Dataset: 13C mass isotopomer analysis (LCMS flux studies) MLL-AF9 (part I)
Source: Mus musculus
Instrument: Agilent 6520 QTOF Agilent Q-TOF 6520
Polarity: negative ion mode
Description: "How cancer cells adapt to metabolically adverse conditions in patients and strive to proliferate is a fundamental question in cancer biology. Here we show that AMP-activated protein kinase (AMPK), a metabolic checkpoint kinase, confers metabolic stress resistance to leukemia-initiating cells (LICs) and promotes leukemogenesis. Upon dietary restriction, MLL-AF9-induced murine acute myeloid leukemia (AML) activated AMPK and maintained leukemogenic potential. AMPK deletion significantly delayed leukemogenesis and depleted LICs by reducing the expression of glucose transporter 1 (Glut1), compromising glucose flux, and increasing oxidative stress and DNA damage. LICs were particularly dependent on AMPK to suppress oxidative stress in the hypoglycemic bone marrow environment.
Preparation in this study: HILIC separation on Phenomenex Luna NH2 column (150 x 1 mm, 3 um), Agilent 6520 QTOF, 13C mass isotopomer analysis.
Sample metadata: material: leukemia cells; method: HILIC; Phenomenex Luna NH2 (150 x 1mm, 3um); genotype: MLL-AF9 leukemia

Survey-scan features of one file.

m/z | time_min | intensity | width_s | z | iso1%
270.937 | 21.61 | 1.2e3 | 28 | - | -
325.025 | 21.61 | 1.2e3 | 6 | - | -
310.900 | 21.66 | 1.3e3 | 52 | - | -
141.016 | 21.67 | 1.6e3 | 21 | - | -
434.895 | 21.81 | 1.4e3 | 10 | - | -
115.076 | 21.81 | 1.4e3 | 151 | - | -
257.818 | 21.81 | 1.4e3 | 44 | - | -
325.026 | 21.82 | 1.3e3 | 22 | - | -
580.258 | 21.94 | 1.2e3 | 54 | - | -
274.878 | 21.96 | 1.3e3 | 11 | - | -
618.232 | 21.97 | 1.7e3 | 211 | - | -
672.222 | 21.97 | 1.5e3 | 24 | - | -
315.905 | 22.01 | 1.4e3 | 90 | - | -
362.894 | 22.01 | 1.2e3 | 35 | - | -
263.008 | 22.06 | 1.5e3 | 6 | - | -
274.880 | 22.07 | 1.6e3 | 29 | - | -
233.924 | 22.11 | 3.7e3 | 153 | - | -
160.840 | 22.12 | 2.0e3 | 17 | - | -
207.068 | 22.21 | 2.8e3 | 166 | - | -
635.248 | 22.24 | 1.3e3 | 72 | - | -
439.874 | 22.26 | 2.3e3 | 65 | - | -
397.862 | 22.26 | 1.2e3 | 47 | - | -
249.036 | 22.27 | 1.5e3 | 39 | - | -
263.006 | 22.29 | 1.2e3 | 18 | - | -
134.895 | 22.31 | 1.5e3 | 60 | - | -
337.897 | 22.37 | 3.4e3 | 86 | - | -
257.816 | 22.37 | 1.3e3 | 12 | - | -
119.035 | 22.39 | 3.7e3 | 146 | - | -
217.002 | 22.39 | 1.4e3 | 27 | - | -
194.904 | 22.44 | 1.3e3 | 7 | - | -
214.911 | 22.46 | 3.4e3 | 8 | - | -
318.887 | 22.47 | 2.1e3 | 69 | - | -
503.275 | 22.52 | 1.5e3 | 193 | - | -
315.904 | 22.54 | 1.3e3 | 55 | - | -
381.905 | 22.59 | 1.3e3 | 112 | - | -
288.909 | 22.61 | 2.9e3 | 157 | - | -
380.905 | 22.64 | 4.1e3 | 296 | - | -
263.003 | 22.66 | 1.7e3 | 13 | - | -
249.033 | 22.66 | 1.4e3 | 20 | - | -
194.908 | 22.66 | 1.2e3 | 13 | - | -
439.874 | 22.69 | 2.3e3 | 230 | - | -
219.844 | 22.69 | 1.5e3 | 83 | - | -
434.892 | 22.71 | 1.6e3 | 117 | - | -
255.231 | 22.74 | 2.4e3 | 8 | - | -
362.894 | 22.74 | 1.5e3 | 35 | - | -
196.904 | 22.77 | 2.7e3 | 15 | - | -
318.887 | 22.77 | 2.1e3 | 199 | - | -
635.248 | 22.77 | 1.3e3 | 165 | - | -
209.931 | 22.79 | 1.3e3 | 12 | - | -
274.879 | 22.82 | 1.4e3 | 12 | - | -
255.821 | 22.82 | 1.3e3 | 91 | - | -
278.929 | 22.82 | 1.2e3 | 85 | - | -
261.919 | 22.89 | 1.2e3 | 46 | - | -
274.880 | 22.94 | 1.8e3 | 71 | - | -
249.035 | 22.94 | 1.4e3 | 19 | - | -
217.003 | 22.96 | 1.5e3 | 14 | - | -
196.903 | 22.97 | 3.0e3 | 304 | - | -
379.908 | 22.97 | 2.0e3 | 210 | - | -
198.954 | 23.01 | 2.6e3 | 165 | - | -
275.934 | 23.01 | 1.8e3 | 149 | - | -
209.934 | 23.01 | 1.6e3 | 94 | - | -
210.930 | 23.04 | 5.4e3 | 357 | - | -
333.915 | 23.06 | 1.3e3 | 121 | - | -
337.898 | 23.07 | 4.0e3 | 62 | - | -
331.918 | 23.09 | 3.5e3 | 373 | - | -
617.237 | 23.12 | 1.3e3 | 145 | - | -
329.921 | 23.14 | 3.6e3 | 316 | - | -
487.281 | 23.17 | 1.4e3 | 108 | - | -
195.810 | 23.19 | 1.6e3 | 89 | - | -
207.069 | 23.22 | 3.0e3 | 13 | - | -
137.936 | 23.26 | 1.4e3 | 47 | - | -
249.037 | 23.26 | 1.2e3 | 19 | - | -
313.908 | 23.34 | 4.0e3 | 325 | - | -
207.067 | 23.37 | 2.6e3 | 7 | 1 | 19
194.906 | 23.37 | 1.3e3 | 53 | - | -
442.868 | 23.42 | 1.5e3 | 82 | - | -
288.910 | 23.46 | 3.1e3 | 29 | - | -
195.811 | 23.47 | 1.4e3 | 37 | - | -
197.807 | 23.51 | 2.1e3 | 208 | - | -
287.909 | 23.51 | 1.3e3 | 12 | - | -
311.910 | 23.54 | 4.2e3 | 325 | - | -
134.893 | 23.56 | 1.3e3 | 19 | - | -
287.915 | 23.62 | 1.2e3 | 7 | - | -
397.864 | 23.66 | 1.3e3 | 131 | - | -
440.871 | 23.72 | 5.0e3 | 297 | 1 | 33
518.848 | 23.72 | 1.6e3 | 244 | - | -
338.895 | 23.76 | 3.1e3 | 300 | - | -
288.913 | 23.79 | 2.6e3 | 7 | - | -
381.906 | 23.79 | 1.2e3 | 82 | - | -
364.889 | 23.94 | 1.4e3 | 193 | - | -
143.107 | 23.94 | 1.4e3 | 76 | - | -
434.891 | 23.94 | 1.2e3 | 152 | - | -
249.036 | 24.01 | 1.3e3 | 7 | - | -
217.001 | 24.02 | 1.5e3 | 15 | - | -
257.818 | 24.04 | 1.2e3 | 87 | - | -
395.867 | 24.12 | 1.2e3 | 86 | - | -
337.898 | 24.16 | 3.9e3 | 177 | - | -
315.904 | 24.16 | 1.4e3 | 76 | - | -
217.004 | 24.16 | 1.3e3 | 42 | - | -
275.934 | 24.21 | 1.6e3 | 134 | - | -
275.936 | 24.24 | 1.4e3 | 8 | - | -
287.912 | 24.36 | 1.2e3 | 31 | - | -
134.894 | 24.37 | 1.2e3 | 31 | - | -
283.263 | 24.47 | 1.7e3 | 21 | 1 | 26
293.890 | 24.47 | 1.3e3 | 50 | - | -
197.809 | 24.50 | 1.4e3 | 9 | - | -
219.843 | 24.50 | 1.2e3 | 10 | - | -
233.924 | 24.55 | 5.2e3 | 192 | - | -
195.810 | 24.59 | 1.4e3 | 78 | - | -
138.935 | 24.72 | 1.2e3 | 9 | - | -
335.901 | 24.74 | 4.1e3 | 296 | - | -
248.974 | 24.74 | 2.9e3 | 11 | - | -
219.845 | 24.74 | 1.5e3 | 129 | - | -
134.894 | 24.82 | 1.3e3 | 89 | - | -
379.910 | 24.85 | 1.6e3 | 32 | - | -
248.972 | 24.89 | 2.6e3 | 91 | - | -
209.934 | 25.12 | 1.5e3 | 119 | - | -
249.036 | 25.15 | 1.4e3 | 13 | - | -
474.842 | 25.25 | 1.2e3 | 82 | - | -
441.871 | 25.29 | 1.4e3 | 47 | - | -
957.969 | 25.37 | 2.1e3 | 35 | 1 | 27
214.913 | 25.44 | 3.7e3 | 245 | 1 | 14
397.863 | 25.47 | 1.4e3 | 80 | - | -
618.231 | 25.54 | 1.3e3 | 55 | - | -
263.005 | 25.57 | 3.3e3 | 138 | - | -
396.864 | 25.59 | 3.8e3 | 264 | - | -
364.888 | 25.59 | 1.3e3 | 71 | - | -
198.954 | 25.60 | 2.0e3 | 123 | - | -
293.889 | 25.62 | 1.2e3 | 31 | - | -
138.934 | 25.72 | 1.5e3 | 133 | - | -
274.878 | 25.79 | 1.3e3 | 8 | - | -
263.005 | 25.80 | 3.1e3 | 34 | - | -
277.930 | 25.89 | 1.3e3 | 21 | - | -
160.841 | 25.95 | 2.2e3 | 268 | - | -
287.911 | 25.99 | 1.2e3 | 66 | - | -
318.888 | 26.04 | 1.7e3 | 21 | - | -
217.002 | 26.07 | 1.3e3 | 79 | - | -
274.881 | 26.09 | 2.0e3 | 181 | - | -
379.908 | 26.10 | 1.3e3 | 64 | - | -
441.871 | 26.10 | 1.2e3 | 25 | - | -
315.907 | 26.10 | 1.2e3 | 10 | - | -
198.953 | 26.17 | 1.7e3 | 57 | - | -
196.903 | 26.22 | 2.5e3 | 40 | - | -
209.933 | 26.24 | 1.4e3 | 78 | - | -
329.094 | 26.25 | 1.4e3 | 42 | - | -
162.838 | 26.27 | 2.2e3 | 171 | - | -
288.909 | 26.30 | 3.1e3 | 154 | - | -
294.890 | 26.30 | 1.5e3 | 17 | - | -
423.091 | 26.30 | 1.2e3 | 15 | - | -
247.041 | 26.34 | 2.8e3 | 125 | - | -
156.945 | 26.35 | 4.3e3 | 226 | - | -
234.922 | 26.37 | 4.8e3 | 97 | - | -
233.924 | 26.37 | 4.8e3 | 49 | - | -
255.821 | 26.37 | 2.0e3 | 29 | - | -
310.901 | 26.39 | 3.6e3 | 36 | - | -
288.910 | 26.39 | 2.6e3 | 18 | - | -
664.318 | 26.40 | 4.7e3 | 12 | 1 | 52
219.845 | 26.40 | 2.5e3 | 29 | - | -
293.890 | 26.40 | 1.9e3 | 28 | - | -
543.273 | 26.40 | 1.2e3 | 6 | 1 | 57
501.268 | 26.42 | 1.3e3 | 7 | - | -
592.317 | 26.42 | 1.2e3 | 32 | - | -
233.923 | 26.44 | 4.2e3 | 14 | - | -
257.818 | 26.44 | 2.1e3 | 25 | - | -
137.936 | 26.44 | 1.8e3 | 179 | - | -
352.856 | 26.44 | 1.5e3 | 35 | - | -
249.036 | 26.45 | 1.5e3 | 58 | - | -
667.317 | 26.45 | 1.4e3 | 17 | - | -
294.887 | 26.47 | 1.7e3 | 13 | - | -
221.841 | 26.47 | 1.6e3 | 29 | - | -
634.258 | 26.49 | 2.0e3 | 23 | - | -
723.348 | 26.49 | 1.8e3 | 9 | 1 | 58
197.807 | 26.50 | 2.3e3 | 148 | - | -
680.313 | 26.50 | 2.0e3 | 7 | - | -
681.336 | 26.50 | 1.6e3 | 36 | - | -
721.343 | 26.50 | 1.5e3 | 20 | - | -
719.354 | 26.50 | 1.3e3 | 16 | 1 | 67
620.306 | 26.50 | 1.2e3 | 11 | - | -
647.342 | 26.50 | 1.2e3 | 38 | - | -
155.946 | 26.52 | 4.7e3 | 283 | - | -
527.278 | 26.52 | 1.9e3 | 37 | - | -
693.341 | 26.52 | 1.8e3 | 29 | - | -
709.345 | 26.52 | 1.7e3 | 10 | - | -
737.354 | 26.52 | 1.5e3 | 23 | - | -
682.328 | 26.52 | 1.5e3 | 17 | - | -
703.341 | 26.52 | 1.5e3 | 14 | 1 | 66
268.154 | 26.54 | 4.4e3 | 7 | - | -
705.342 | 26.54 | 2.5e3 | 12 | 1 | 57
678.313 | 26.54 | 1.6e3 | 12 | - | -
738.349 | 26.54 | 1.4e3 | 14 | - | -
727.348 | 26.54 | 1.4e3 | 11 | - | -
736.355 | 26.54 | 1.4e3 | 10 | - | -
696.319 | 26.54 | 1.3e3 | 20 | - | -
708.343 | 26.54 | 1.3e3 | 8 | - | -
857.410 | 26.54 | 1.2e3 | 8 | - | -
723.359 | 26.55 | 2.5e3 | 13 | - | -
707.355 | 26.55 | 2.2e3 | 26 | - | -
486.249 | 26.55 | 2.0e3 | 36 | - | -
692.340 | 26.55 | 1.7e3 | 18 | - | -
695.331 | 26.55 | 1.6e3 | 44 | - | -
725.356 | 26.55 | 1.5e3 | 12 | - | -
694.332 | 26.55 | 1.5e3 | 17 | - | -
329.230 | 26.57 | 1.6e3 | 8 | - | -
713.334 | 26.57 | 1.4e3 | 11 | - | -
781.379 | 26.57 | 1.4e3 | 8 | 1 | 68
651.348 | 26.57 | 1.4e3 | 7 | - | -
666.320 | 26.57 | 1.3e3 | 10 | - | -
637.335 | 26.57 | 1.2e3 | 10 | - | -
648.308 | 26.57 | 1.2e3 | 9 | - | -
771.367 | 26.57 | 1.2e3 | 23 | - | -
709.353 | 26.59 | 2.0e3 | 18 | - | -
855.428 | 26.59 | 1.7e3 | 15 | - | -
479.294 | 26.59 | 1.7e3 | 5 | - | -
739.349 | 26.59 | 1.6e3 | 10 | - | -
769.365 | 26.59 | 1.5e3 | 22 | - | -
617.346 | 26.59 | 1.3e3 | 32 | - | -
689.350 | 26.60 | 2.4e3 | 32 | 1 | 52
711.337 | 26.60 | 1.7e3 | 27 | - | -
635.353 | 26.60 | 1.7e3 | 40 | - | -
451.302 | 26.60 | 1.5e3 | 7 | - | -
165.039 | 26.60 | 1.5e3 | 9 | - | -
683.333 | 26.60 | 1.3e3 | 38 | - | -
417.188 | 26.60 | 1.2e3 | 11 | - | -
837.424 | 26.62 | 2.0e3 | 19 | - | -
699.353 | 26.62 | 2.0e3 | 39 | - | -
665.335 | 26.62 | 1.8e3 | 8 | - | -
739.357 | 26.62 | 1.8e3 | 21 | 1 | 70
710.343 | 26.62 | 1.4e3 | 22 | - | -
767.374 | 26.62 | 1.3e3 | 22 | - | -
490.272 | 26.62 | 1.3e3 | 44 | - | -
755.373 | 26.64 | 2.1e3 | 36 | - | -
677.335 | 26.64 | 1.8e3 | 32 | 1 | 51
465.284 | 26.64 | 1.5e3 | 9 | - | -
713.342 | 26.64 | 1.3e3 | 29 | 1 | 59
543.280 | 26.64 | 1.3e3 | 13 | - | -
857.419 | 26.64 | 1.3e3 | 10 | - | -
891.406 | 26.64 | 1.2e3 | 14 | 1 | 60
661.370 | 26.65 | 2.7e3 | 51 | - | -
691.347 | 26.65 | 2.3e3 | 31 | - | -
839.415 | 26.65 | 1.5e3 | 25 | - | -
646.311 | 26.65 | 1.3e3 | 20 | - | -
754.374 | 26.67 | 1.4e3 | 18 | - | -
446.239 | 26.67 | 1.2e3 | 11 | - | -
416.267 | 26.67 | 1.2e3 | 36 | - | -
505.268 | 26.69 | 1.5e3 | 15 | - | -
358.155 | 26.69 | 1.2e3 | 44 | - | -
503.272 | 26.70 | 3.6e3 | 61 | - | -
501.264 | 26.70 | 2.9e3 | 65 | - | -
663.345 | 26.70 | 2.5e3 | 61 | - | -
472.247 | 26.70 | 2.1e3 | 58 | - | -
929.438 | 26.70 | 1.6e3 | 11 | - | -
727.359 | 26.70 | 1.4e3 | 42 | - | -
697.344 | 26.72 | 2.4e3 | 50 | 1 | 46
234.920 | 26.72 | 1.7e3 | 13 | - | -
351.230 | 26.72 | 1.6e3 | 7 | - | -
330.975 | 26.72 | 1.5e3 | 11 | - | -
458.223 | 26.72 | 1.4e3 | 23 | - | -
501.659 | 26.72 | 1.2e3 | 8 | - | -
791.366 | 26.72 | 1.2e3 | 36 | 1 | 72
315.253 | 26.74 | 3.9e3 | 7 | - | -
931.430 | 26.74 | 1.5e3 | 22 | 1 | 58
433.292 | 26.74 | 1.4e3 | 41 | - | -
477.260 | 26.74 | 1.4e3 | 48 | - | -
449.287 | 26.74 | 1.2e3 | 39 | - | -
789.351 | 26.74 | 1.2e3 | 39 | 1 | 77
269.210 | 26.74 | 1.2e3 | 10 | - | -
514.672 | 26.75 | 4.8e3 | 9 | 2 | 60
1030.356 | 26.75 | 2.2e3 | 8 | 1 | 55
875.408 | 26.75 | 1.4e3 | 9 | 1 | 54
273.154 | 26.77 | 4.9e3 | 11 | - | -
513.294 | 26.77 | 3.1e3 | 47 | - | -
199.168 | 26.77 | 2.6e3 | 8 | - | -
753.376 | 26.77 | 2.2e3 | 35 | - | -
121.036 | 26.77 | 2.1e3 | 8 | - | -
380.978 | 26.77 | 1.7e3 | 5 | - | -
531.284 | 26.77 | 1.6e3 | 58 | - | -
471.253 | 26.77 | 1.2e3 | 29 | - | -
444.971 | 26.77 | 1.2e3 | 6 | - | -
444.238 | 26.79 | 2.0e3 | 21 | - | -
460.235 | 26.79 | 1.6e3 | 39 | - | -
811.406 | 26.79 | 1.3e3 | 42 | - | -
543.291 | 26.79 | 1.2e3 | 8 | - | -
505.271 | 26.80 | 1.8e3 | 45 | - | -
681.344 | 26.80 | 1.3e3 | 29 | - | -
517.268 | 26.82 | 2.1e3 | 32 | - | -
499.278 | 26.82 | 1.7e3 | 56 | - | -
291.061 | 26.82 | 1.6e3 | 8 | - | -
494.967 | 26.82 | 1.6e3 | 7 | - | -
679.341 | 26.82 | 1.4e3 | 29 | - | -
174.057 | 26.82 | 1.4e3 | 29 | - | -
297.241 | 26.82 | 1.2e3 | 9 | - | -
515.677 | 26.85 | 1.7e3 | 15 | 2 | 59
455.131 | 26.87 | 5.0e3 | 8 | 1 | 36
487.280 | 26.87 | 4.8e3 | 56 | - | -
247.045 | 26.87 | 3.7e3 | 19 | - | -
679.215 | 26.87 | 1.6e3 | 6 | 1 | 48
365.097 | 26.87 | 1.5e3 | 9 | - | -
363.053 | 26.87 | 1.4e3 | 10 | - | -
514.291 | 26.87 | 1.4e3 | 30 | - | -
117.037 | 26.87 | 1.2e3 | 13 | - | -
439.287 | 26.89 | 1.8e3 | 7 | - | -
544.966 | 26.89 | 1.5e3 | 9 | - | -
349.073 | 26.89 | 1.5e3 | 14 | - | -
563.116 | 26.90 | 2.5e3 | 8 | 1 | 53
401.195 | 26.90 | 1.6e3 | 35 | - | -
447.017 | 26.92 | 2.7e3 | 11 | 1 | 34
529.287 | 26.92 | 2.6e3 | 64 | - | -
253.217 | 26.92 | 2.1e3 | 6 | - | -
241.215 | 26.94 | 3.9e3 | 9 | 1 | 24
279.231 | 26.94 | 3.0e3 | 8 | - | -
353.013 | 26.94 | 2.4e3 | 7 | 1 | 27
504.271 | 26.94 | 1.4e3 | 37 | - | -
223.027 | 26.95 | 5.7e3 | 8 | 1 | 26
239.059 | 26.95 | 4.8e3 | 9 | 1 | 25
403.045 | 26.95 | 1.6e3 | 11 | - | -
594.963 | 26.95 | 1.5e3 | 6 | - | -
488.273 | 26.97 | 2.1e3 | 53 | - | -
502.260 | 26.97 | 1.5e3 | 39 | - | -
446.235 | 26.97 | 1.5e3 | 13 | - | -
195.810 | 27.00 | 2.0e3 | 156 | - | -
644.958 | 27.00 | 1.7e3 | 8 | - | -
460.226 | 27.00 | 1.6e3 | 10 | - | -
474.235 | 27.00 | 1.2e3 | 14 | - | -
515.279 | 27.02 | 3.2e3 | 65 | - | -
281.246 | 27.04 | 5.3e3 | 10 | 1 | 22
489.274 | 27.04 | 3.0e3 | 55 | - | -
281.248 | 27.05 | 5.5e3 | 10 | 1 | 21
249.159 | 27.05 | 4.1e3 | 9 | - | -
486.251 | 27.05 | 1.8e3 | 49 | - | -
351.218 | 27.05 | 1.3e3 | 7 | - | -
689.353 | 27.05 | 1.2e3 | 7 | - | -
446.227 | 27.05 | 1.2e3 | 6 | - | -
247.040 | 27.07 | 4.5e3 | 26 | - | -
257.924 | 27.07 | 2.0e3 | 29 | - | -
331.106 | 27.07 | 1.8e3 | 14 | - | -
694.958 | 27.07 | 1.7e3 | 9 | - | -
664.335 | 27.07 | 1.5e3 | 26 | - | -
260.918 | 27.07 | 1.4e3 | 23 | - | -
273.152 | 27.07 | 1.2e3 | 24 | - | -
425.056 | 27.09 | 2.8e3 | 6 | 1 | 26
463.039 | 27.09 | 2.4e3 | 15 | - | -
517.269 | 27.09 | 2.2e3 | 37 | - | -
424.042 | 27.09 | 1.5e3 | 11 | - | -
474.229 | 27.09 | 1.4e3 | 4 | - | -
288.095 | 27.10 | 3.1e3 | 8 | - | -
307.194 | 27.10 | 1.6e3 | 10 | - | -
191.055 | 27.10 | 1.5e3 | 7 | - | -
497.287 | 27.10 | 1.5e3 | 12 | - | -
149.009 | 27.10 | 1.3e3 | 11 | - | -
527.278 | 27.10 | 1.3e3 | 15 | - | -
337.206 | 27.10 | 1.3e3 | 8 | - | -
299.077 | 27.10 | 1.3e3 | 9 | - | -
423.052 | 27.12 | 3.7e3 | 7 | - | -
479.170 | 27.12 | 2.8e3 | 13 | - | -
458.221 | 27.12 | 1.8e3 | 19 | - | -
516.276 | 27.12 | 1.5e3 | 44 | - | -
415.178 | 27.12 | 1.3e3 | 77 | - | -
276.932 | 27.12 | 1.2e3 | 17 | - | -
269.247 | 27.14 | 2.7e3 | 11 | - | -
249.973 | 27.14 | 1.4e3 | 23 | - | -
502.255 | 27.15 | 1.6e3 | 29 | - | -
274.051 | 27.15 | 1.4e3 | 20 | - | -
358.157 | 27.15 | 1.3e3 | 20 | - | -
330.918 | 27.19 | 2.4e3 | 23 | - | -
199.803 | 27.19 | 1.4e3 | 91 | - | -
474.236 | 27.19 | 1.3e3 | 15 | - | -
336.897 | 27.19 | 1.3e3 | 20 | - | -
271.156 | 27.20 | 2.9e3 | 17 | - | -
388.131 | 27.20 | 1.6e3 | 37 | - | -
486.246 | 27.20 | 1.5e3 | 14 | - | -
513.068 | 27.22 | 2.4e3 | 10 | 1 | 53
587.107 | 27.24 | 1.9e3 | 30 | 1 | 46
461.041 | 27.25 | 1.9e3 | 8 | - | -
371.091 | 27.25 | 1.3e3 | 5 | - | -
997.015 | 27.27 | 3.3e3 | 4 | - | -
598.100 | 27.27 | 2.0e3 | 7 | - | -
650.198 | 27.27 | 1.3e3 | 12 | - | -
663.448 | 27.27 | 1.2e3 | 9 | - | -
192.068 | 27.27 | 1.2e3 | 64 | - | -
387.062 | 27.29 | 3.7e3 | 13 | 1 | 27
409.129 | 27.29 | 1.7e3 | 10 | - | -
635.345 | 27.29 | 1.3e3 | 16 | - | -
649.209 | 27.30 | 2.2e3 | 16 | - | -
537.042 | 27.30 | 1.7e3 | 16 | - | -
484.134 | 27.30 | 1.5e3 | 28 | - | -
134.893 | 27.32 | 4.3e3 | 137 | - | -
536.037 | 27.32 | 2.7e3 | 16 | - | -
289.061 | 27.32 | 2.6e3 | 27 | - | -
735.499 | 27.32 | 1.7e3 | 16 | - | -
764.518 | 27.32 | 1.5e3 | 10 | - | -
651.205 | 27.32 | 1.5e3 | 14 | - | -
472.240 | 27.32 | 1.4e3 | 8 | - | -
516.274 | 27.32 | 1.3e3 | 19 | - | -
966.003 | 27.32 | 1.3e3 | 31 | - | -
502.262 | 27.32 | 1.3e3 | 14 | - | -
548.096 | 27.34 | 2.5e3 | 13 | - | -
1140.075 | 27.34 | 1.7e3 | 14 | 2 | 128
559.174 | 27.34 | 1.3e3 | 26 | - | -
129.091 | 27.34 | 1.2e3 | 61 | - | -
957.510 | 27.35 | 5.5e3 | 15 | 2 | 120
